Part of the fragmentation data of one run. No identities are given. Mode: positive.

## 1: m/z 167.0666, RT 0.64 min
84.959 : 51
102.969 : 6
103.975 : 7
105.032 : 18
107.077 : 5
108.045 : 4
109.102 : 6
120.980 : 7
122.985 : 4
125.971 : 5
127.008 : 11
133.999 : 7
144.002 : 4
144.049 : 7
144.946 : 4
149.080 : 4
150.029 : 4
151.094 : 8
154.034 : 6
155.051 : 6
157.057 : 8
160.968 : 7
161.013 : 6
162.006 : 26
167.069 : 100

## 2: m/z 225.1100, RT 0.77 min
95.087 : 8
105.038 : 11
126.025 : 9
126.052 : 7
127.075 : 4
136.120 : 7
160.113 : 5
161.009 : 9
164.069 : 7
165.072 : 6
166.073 : 6
166.977 : 7
169.049 : 6
172.942 : 6
173.059 : 7
176.041 : 6
181.100 : 10
182.961 : 7
186.930 : 6
195.007 : 7
205.118 : 11
206.082 : 7
207.166 : 6
209.163 : 7
216.148 : 11
220.029 : 5
220.907 : 7
222.981 : 6
225.110 : 100

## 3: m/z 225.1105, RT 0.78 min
91.044 : 11
95.086 : 9
105.037 : 10
108.045 : 6
109.104 : 10
110.071 : 7
112.083 : 7
123.081 : 7
127.971 : 6
136.929 : 7
148.044 : 6
149.018 : 8
149.057 : 7
149.083 : 7
159.966 : 8
160.076 : 6
163.024 : 6
164.071 : 10
165.909 : 11
167.069 : 7
178.997 : 7
179.065 : 11
179.955 : 8
181.098 : 8
182.063 : 9
183.032 : 7
186.052 : 8
189.011 : 7
200.970 : 6
203.917 : 6
206.047 : 6
206.081 : 18
208.053 : 8
216.030 : 11
220.051 : 7
225.109 : 100

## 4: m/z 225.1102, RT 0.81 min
83.086 : 8
95.012 : 9
97.990 : 5
105.037 : 8
112.992 : 8
121.103 : 8
141.019 : 7
141.129 : 8
146.056 : 7
151.068 : 13
161.970 : 9
165.111 : 11
171.096 : 7
178.114 : 7
183.066 : 6
183.916 : 7
189.991 : 10
203.104 : 12
206.070 : 8
207.142 : 8
208.063 : 11
209.079 : 8
209.131 : 8
225.110 : 100

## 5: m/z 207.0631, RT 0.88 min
79.055 : 9
105.034 : 22
127.014 : 8
142.022 : 7
143.038 : 8
145.072 : 7
149.098 : 10
151.014 : 12
163.115 : 8
171.070 : 6
173.984 : 6
178.999 : 8
183.021 : 8
183.924 : 5
184.973 : 8
186.075 : 6
188.062 : 10
189.074 : 11
190.120 : 5
207.064 : 100

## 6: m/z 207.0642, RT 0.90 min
84.960 : 7
105.033 : 12
123.080 : 7
135.059 : 14
143.108 : 6
151.041 : 10
157.046 : 8
163.033 : 9
168.019 : 5
183.986 : 10
189.076 : 5
193.112 : 8
194.041 : 8
195.048 : 12
197.076 : 7
198.997 : 6
207.064 : 100

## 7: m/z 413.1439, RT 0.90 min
105.032 : 7
149.051 : 6
172.953 : 7
195.060 : 7
197.075 : 7
212.987 : 9
220.064 : 7
225.109 : 12
228.112 : 13
231.158 : 7
235.060 : 6
235.110 : 8
239.087 : 6
241.059 : 19
259.076 : 8
263.057 : 9
268.072 : 15
283.073 : 11
297.004 : 7
311.953 : 7
314.964 : 7
326.134 : 9
328.145 : 9
338.172 : 7
350.165 : 7
352.094 : 7
357.125 : 6
361.029 : 6
361.131 : 11
363.125 : 6
371.009 : 7
372.295 : 6
373.061 : 9
395.029 : 7
411.100 : 7
413.142 : 100

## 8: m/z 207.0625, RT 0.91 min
99.043 : 10
123.013 : 7
125.988 : 6
129.084 : 6
149.059 : 6
155.069 : 8
162.004 : 11
164.072 : 5
165.114 : 6
166.024 : 6
167.017 : 9
177.051 : 7
178.061 : 8
185.079 : 5
186.044 : 8
195.017 : 6
204.052 : 10
207.063 : 100

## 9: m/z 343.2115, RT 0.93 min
103.061 : 2
105.033 : 32
112.999 : 3
127.038 : 5
140.067 : 3
145.049 : 3
147.075 : 3
163.017 : 3
163.046 : 7
163.074 : 100
164.079 : 9
165.078 : 4
179.089 : 3
181.049 : 2
182.073 : 3
183.099 : 84
184.103 : 18
193.045 : 3
197.076 : 3
204.063 : 3
205.260 : 3
212.981 : 3
213.074 : 3
217.072 : 3
230.070 : 3
241.074 : 2
251.076 : 4
265.089 : 2
269.052 : 3
270.075 : 3
281.093 : 4
288.076 : 3
315.061 : 5
322.062 : 2
328.021 : 3
331.215 : 3

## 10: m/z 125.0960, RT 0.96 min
79.053 : 13
83.051 : 16
84.960 : 15
97.070 : 6
97.988 : 6
102.971 : 6
107.084 : 12
108.087 : 7
120.982 : 8
125.094 : 100

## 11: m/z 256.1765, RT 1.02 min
81.069 : 6
89.059 : 18
90.061 : 9
105.031 : 14
107.025 : 7
111.079 : 5
113.063 : 5
133.083 : 29
134.943 : 5
143.032 : 11
143.108 : 7
145.122 : 5
147.082 : 9
151.093 : 7
153.090 : 10
155.078 : 7
163.066 : 7
165.051 : 7
166.028 : 6
166.973 : 6
177.113 : 17
179.061 : 8
181.048 : 7
193.086 : 7
195.123 : 5
196.984 : 6
197.010 : 6
205.077 : 6
209.023 : 7
211.099 : 6
212.018 : 7
232.929 : 6
233.036 : 5
235.102 : 9
239.148 : 100
240.155 : 15

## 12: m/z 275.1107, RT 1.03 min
113.027 : 5
128.036 : 6
131.048 : 6
137.059 : 6
138.076 : 7
143.082 : 8
149.056 : 7
155.033 : 7
185.082 : 5
189.240 : 4
197.007 : 7
210.106 : 6
217.071 : 9
217.107 : 6
231.059 : 9
231.999 : 5
234.886 : 5
236.053 : 5
239.078 : 8
248.029 : 6
253.109 : 4
260.921 : 7
260.998 : 5
275.111 : 100

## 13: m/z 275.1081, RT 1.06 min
135.046 : 8
154.939 : 6
155.076 : 10
160.960 : 5
167.049 : 9
173.067 : 5
179.030 : 6
181.057 : 9
182.993 : 5
201.051 : 7
202.091 : 8
205.042 : 10
229.992 : 10
235.015 : 8
237.109 : 4
247.054 : 7
253.046 : 6
256.082 : 7
259.017 : 4
273.098 : 4
273.162 : 4
275.107 : 100

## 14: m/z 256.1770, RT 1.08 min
89.058 : 14
95.088 : 4
105.032 : 6
107.070 : 4
113.097 : 6
117.090 : 11
127.049 : 5
133.085 : 37
142.094 : 11
143.110 : 12
152.103 : 5
153.094 : 4
165.043 : 6
167.113 : 5
168.990 : 4
177.117 : 6
179.069 : 4
195.128 : 5
196.983 : 4
201.093 : 5
204.056 : 18
204.966 : 5
209.063 : 4
215.023 : 12
216.099 : 5
221.073 : 5
221.137 : 8
223.909 : 5
227.178 : 6
233.033 : 9
233.069 : 7
238.071 : 4
239.150 : 100
240.155 : 8
247.016 : 5
248.062 : 8

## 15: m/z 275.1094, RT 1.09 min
105.030 : 7
116.074 : 6
116.963 : 5
122.070 : 7
123.079 : 8
141.054 : 5
157.043 : 5
159.023 : 8
159.091 : 7
163.025 : 9
167.072 : 7
171.056 : 7
173.056 : 5
179.018 : 5
190.960 : 7
193.044 : 5
196.965 : 5
212.063 : 6
219.057 : 11
221.160 : 5
229.096 : 6
230.021 : 6
233.003 : 6
233.078 : 6
241.113 : 7
244.063 : 6
246.895 : 5
247.080 : 5
257.107 : 6
259.094 : 9
275.108 : 100

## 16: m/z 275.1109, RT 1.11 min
107.089 : 6
125.059 : 4
130.985 : 9
154.964 : 6
168.074 : 10
179.074 : 7
183.002 : 6
191.019 : 4
209.059 : 8
216.124 : 4
216.931 : 6
217.096 : 9
219.064 : 7
220.993 : 5
221.068 : 12
224.085 : 5
229.993 : 5
232.138 : 6
234.090 : 9
234.969 : 4
240.064 : 5
244.091 : 4
244.999 : 5
246.991 : 7
251.078 : 5
255.076 : 5
259.119 : 7
261.055 : 7
266.904 : 5
272.844 : 5
275.111 : 100

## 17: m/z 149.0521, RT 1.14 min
86.976 : 6
97.024 : 5
105.033 : 100
106.037 : 6
107.008 : 7
110.010 : 12
117.041 : 7
134.042 : 9
147.077 : 10

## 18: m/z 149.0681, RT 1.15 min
77.035 : 6
103.046 : 6
105.034 : 100
106.038 : 8
117.002 : 7
125.019 : 11
131.976 : 8
132.004 : 7
146.940 : 8
147.047 : 6

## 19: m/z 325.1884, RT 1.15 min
113.070 : 15
129.115 : 9
137.058 : 18
139.068 : 6
163.072 : 6
164.030 : 5
183.027 : 5
198.017 : 5
198.062 : 6
203.117 : 9
207.970 : 8
221.082 : 6
230.083 : 5
235.091 : 5
238.070 : 9
241.161 : 6
245.888 : 5
252.119 : 8
253.052 : 5
257.084 : 9
261.072 : 5
265.069 : 9
265.965 : 6
266.160 : 6
267.889 : 7
277.092 : 5
282.968 : 7
285.060 : 7
289.160 : 11
291.138 : 5
292.152 : 5
295.046 : 6
307.226 : 10
312.001 : 8
323.158 : 9
325.185 : 100

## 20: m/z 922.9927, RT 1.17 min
175.990 : 5
232.918 : 5
245.939 : 12
246.927 : 10
247.932 : 38
250.913 : 13
319.935 : 9
321.930 : 32
339.937 : 7
341.938 : 11
342.918 : 7
431.947 : 8
433.940 : 15
451.955 : 8
453.951 : 13
454.932 : 10
543.959 : 13
545.955 : 14
565.964 : 35
566.958 : 9
655.970 : 7
657.969 : 6
675.999 : 6
677.978 : 73
678.983 : 11
769.984 : 6
789.989 : 100
790.997 : 15

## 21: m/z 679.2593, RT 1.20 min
105.035 : 2
134.062 : 2
145.050 : 3
149.063 : 4
160.989 : 2
211.031 : 2
220.066 : 3
221.074 : 3
238.903 : 2
334.065 : 3
337.107 : 52
337.974 : 2
338.115 : 8
339.099 : 7
364.962 : 3
365.135 : 100
366.139 : 18
367.155 : 5
368.241 : 2
387.111 : 2
413.161 : 3
424.002 : 3
446.130 : 2
452.171 : 2
487.050 : 3
490.274 : 3
496.071 : 3
503.951 : 2
506.184 : 3
508.962 : 2
513.107 : 2
524.406 : 2
534.073 : 2
547.549 : 3
587.079 : 3
631.067 : 2

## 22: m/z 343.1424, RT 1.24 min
105.033 : 22
106.039 : 6
111.066 : 2
113.959 : 3
161.099 : 3
162.892 : 2
163.074 : 100
164.081 : 14
164.986 : 4
171.058 : 3
185.046 : 2
186.110 : 3
195.112 : 3
205.004 : 2
231.215 : 2
238.106 : 2
245.142 : 3
247.003 : 3
248.012 : 2
270.096 : 4
272.017 : 5
275.090 : 2
281.100 : 3
282.176 : 4
283.030 : 2
284.072 : 2
291.013 : 3
298.082 : 3
299.028 : 3
299.086 : 2
303.189 : 3
315.126 : 3
319.065 : 2
328.142 : 2
341.235 : 3

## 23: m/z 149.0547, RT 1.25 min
95.051 : 12
105.033 : 100
117.037 : 11
121.024 : 10
132.005 : 9
135.043 : 12
143.931 : 10

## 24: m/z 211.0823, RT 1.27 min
76.019 : 6
95.051 : 5
98.968 : 6
105.035 : 25
106.037 : 11
107.088 : 6
122.103 : 6
146.025 : 6
149.059 : 100
150.063 : 8
153.052 : 4
154.065 : 10
155.057 : 6
157.083 : 5
165.106 : 7
169.083 : 4
170.905 : 4
173.947 : 4
174.083 : 5
177.981 : 4
179.023 : 6
185.056 : 8
195.123 : 15
196.059 : 12
199.049 : 11
207.024 : 5
211.083 : 44

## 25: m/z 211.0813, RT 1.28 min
84.960 : 9
96.041 : 6
105.034 : 29
113.069 : 5
126.055 : 7
141.104 : 6
149.030 : 6
149.061 : 100
150.066 : 21
161.047 : 7
175.034 : 6
182.058 : 5
184.075 : 7
185.051 : 9
186.055 : 6
190.968 : 6
193.094 : 7
193.137 : 6
195.108 : 8
198.016 : 7
198.062 : 8
200.934 : 8
201.056 : 9
206.026 : 7
209.008 : 9

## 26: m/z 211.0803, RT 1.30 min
93.069 : 4
97.067 : 4
99.044 : 4
105.034 : 27
123.045 : 6
130.998 : 6
133.101 : 6
135.074 : 3
145.041 : 4
148.073 : 4
149.027 : 3
149.061 : 100
149.096 : 4
150.062 : 6
152.071 : 4
153.020 : 5
154.059 : 8
159.009 : 4
162.007 : 4
169.081 : 5
175.149 : 6
187.027 : 5
193.091 : 4
193.151 : 3
195.100 : 8
195.126 : 4
198.017 : 7
201.060 : 6
205.137 : 6
206.944 : 4
211.083 : 53

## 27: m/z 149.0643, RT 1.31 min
77.037 : 6
84.961 : 4
105.033 : 100
106.037 : 5
116.017 : 8
124.958 : 4
131.081 : 7
133.010 : 10
144.817 : 6

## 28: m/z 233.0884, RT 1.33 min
105.036 : 85
147.057 : 41
148.038 : 36
151.082 : 36
153.048 : 36
176.128 : 36
182.077 : 36
188.981 : 32
192.951 : 50
196.101 : 50
197.016 : 100
199.099 : 26
211.945 : 59
215.127 : 29
226.958 : 27
228.035 : 32

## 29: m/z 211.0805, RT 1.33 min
84.958 : 10
105.033 : 36
119.087 : 6
121.102 : 9
127.072 : 9
131.085 : 6
149.060 : 100
149.097 : 11
151.075 : 11
154.061 : 8
154.965 : 9
159.077 : 5
162.000 : 6
167.072 : 6
175.116 : 12
176.123 : 7
178.078 : 9
178.127 : 6
179.067 : 8
186.005 : 11
192.045 : 6
193.158 : 7
195.065 : 7
195.102 : 8
196.103 : 7
199.072 : 11
209.101 : 11
211.080 : 67

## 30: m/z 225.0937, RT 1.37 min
81.071 : 64
97.027 : 45
111.044 : 43
113.969 : 59
121.105 : 70
125.094 : 64
126.057 : 57
129.992 : 48
135.049 : 66
135.119 : 68
139.041 : 84
140.999 : 41
151.035 : 61
151.109 : 52
151.989 : 48
154.941 : 43
157.082 : 52
159.949 : 57
159.973 : 100
161.962 : 45
163.080 : 84
166.086 : 50
176.024 : 52
181.124 : 43
183.050 : 82
184.967 : 43
193.014 : 68
198.136 : 75
200.058 : 68
201.024 : 57
207.112 : 41
207.138 : 50
207.162 : 86
213.045 : 55
213.083 : 86
219.156 : 52

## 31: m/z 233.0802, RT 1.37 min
90.055 : 7
105.035 : 14
106.036 : 6
123.080 : 7
137.061 : 5
149.106 : 6
163.000 : 5
197.080 : 10
209.057 : 8
210.070 : 9
214.148 : 5
215.023 : 11
218.071 : 7
225.061 : 8
231.181 : 5
233.079 : 100

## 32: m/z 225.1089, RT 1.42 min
84.080 : 7
95.088 : 5
117.003 : 5
121.105 : 8
123.081 : 9
124.037 : 6
126.054 : 41
127.057 : 5
133.025 : 7
141.069 : 5
154.043 : 4
159.970 : 10
163.024 : 6
173.046 : 10
176.999 : 5
180.016 : 6
184.975 : 12
203.936 : 5
204.036 : 10
212.986 : 11
225.109 : 100

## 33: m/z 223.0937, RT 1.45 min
97.892 : 8
105.032 : 8
131.003 : 5
142.085 : 7
159.966 : 7
167.086 : 5
173.008 : 6
174.973 : 8
197.120 : 6
204.064 : 8
204.928 : 6
207.017 : 8
215.020 : 5
223.092 : 100

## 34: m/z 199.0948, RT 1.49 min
95.053 : 5
95.084 : 8
97.066 : 8
103.055 : 12
107.050 : 8
109.066 : 10
121.061 : 11
123.073 : 10
123.117 : 7
125.005 : 8
128.950 : 11
137.098 : 6
140.000 : 9
148.075 : 11
152.057 : 10
153.090 : 8
156.903 : 7
158.001 : 8
158.942 : 7
158.965 : 12
163.075 : 8
165.093 : 8
166.062 : 7
174.979 : 10
176.016 : 10
176.973 : 9
179.065 : 11
181.084 : 12
182.089 : 6
183.101 : 7
190.955 : 9
199.094 : 100

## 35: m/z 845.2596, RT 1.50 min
123.045 : 16
139.039 : 24
140.045 : 5
151.037 : 4
165.056 : 5
183.065 : 2
188.045 : 2
207.063 : 7
241.046 : 3
267.048 : 2
273.074 : 2
290.971 : 3
291.086 : 100
292.091 : 11
294.087 : 4
352.816 : 2
381.083 : 2
423.128 : 22
424.129 : 3
426.207 : 2
428.110 : 2
530.057 : 3
543.957 : 2
625.518 : 2
665.173 : 2
747.469 : 3
808.005 : 8
816.118 : 2

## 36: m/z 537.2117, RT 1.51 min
173.974 : 2
206.031 : 2
223.097 : 8
225.111 : 10
291.088 : 4
337.104 : 100
338.069 : 3
338.105 : 18
339.105 : 4
445.117 : 3

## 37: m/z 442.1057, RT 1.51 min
105.023 : 29
123.043 : 64
124.049 : 40
139.040 : 79
148.991 : 27
152.027 : 39
192.996 : 31
205.796 : 29
207.066 : 36
217.079 : 37
220.990 : 27
224.098 : 25
231.014 : 28
233.084 : 39
234.028 : 24
239.084 : 31
257.086 : 37
265.053 : 23
267.034 : 27
267.130 : 52
274.928 : 29
291.083 : 100
292.042 : 31
292.087 : 35
292.120 : 33
300.082 : 27
310.974 : 29
313.058 : 35
353.013 : 23
362.934 : 27
365.054 : 25
374.953 : 31
407.018 : 27
408.300 : 77
423.118 : 35
440.086 : 23

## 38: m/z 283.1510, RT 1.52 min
83.084 : 5
93.069 : 4
97.098 : 7
109.102 : 5
121.066 : 4
125.060 : 5
125.131 : 6
140.152 : 5
162.049 : 5
163.004 : 5
167.019 : 4
179.001 : 9
182.080 : 4
193.039 : 5
204.040 : 6
207.115 : 5
209.069 : 4
209.934 : 7
215.019 : 5
215.056 : 8
223.183 : 6
224.963 : 4
227.072 : 4
237.117 : 4
238.079 : 4
239.002 : 4
247.238 : 6
258.963 : 6
259.924 : 4
264.161 : 4
265.002 : 4
265.113 : 9
265.252 : 5
281.134 : 5
281.271 : 6
283.150 : 100

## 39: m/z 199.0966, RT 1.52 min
81.031 : 8
84.089 : 6
95.052 : 8
97.028 : 8
107.047 : 10
111.043 : 5
114.971 : 6
120.057 : 11
121.066 : 8
123.063 : 10
127.057 : 6
135.051 : 9
146.961 : 6
153.065 : 10
153.946 : 7
158.960 : 6
166.058 : 17
175.972 : 8
176.967 : 6
179.032 : 12
181.088 : 17
199.093 : 100

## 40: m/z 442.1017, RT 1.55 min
133.051 : 20
139.018 : 20
139.038 : 81
165.998 : 40
173.022 : 27
175.016 : 19
177.836 : 20
179.072 : 19
182.040 : 19
183.026 : 27
185.086 : 28
188.996 : 22
207.019 : 32
221.012 : 19
233.081 : 43
245.038 : 18
252.064 : 43
252.980 : 19
257.064 : 22
260.036 : 24
267.015 : 19
277.039 : 17
281.898 : 19
288.075 : 22
291.087 : 100
303.070 : 23
309.038 : 17
319.066 : 28
327.034 : 17
339.104 : 19
372.105 : 19
382.110 : 19
387.097 : 28
417.092 : 21
423.139 : 21
426.139 : 19

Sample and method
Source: Homo sapiens
Mass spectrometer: maXis
Study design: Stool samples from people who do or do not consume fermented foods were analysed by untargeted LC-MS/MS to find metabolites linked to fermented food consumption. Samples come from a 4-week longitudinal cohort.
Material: feces
Dataset: Danone fermentation study
Tags: fecal, fermentation, fermented foods
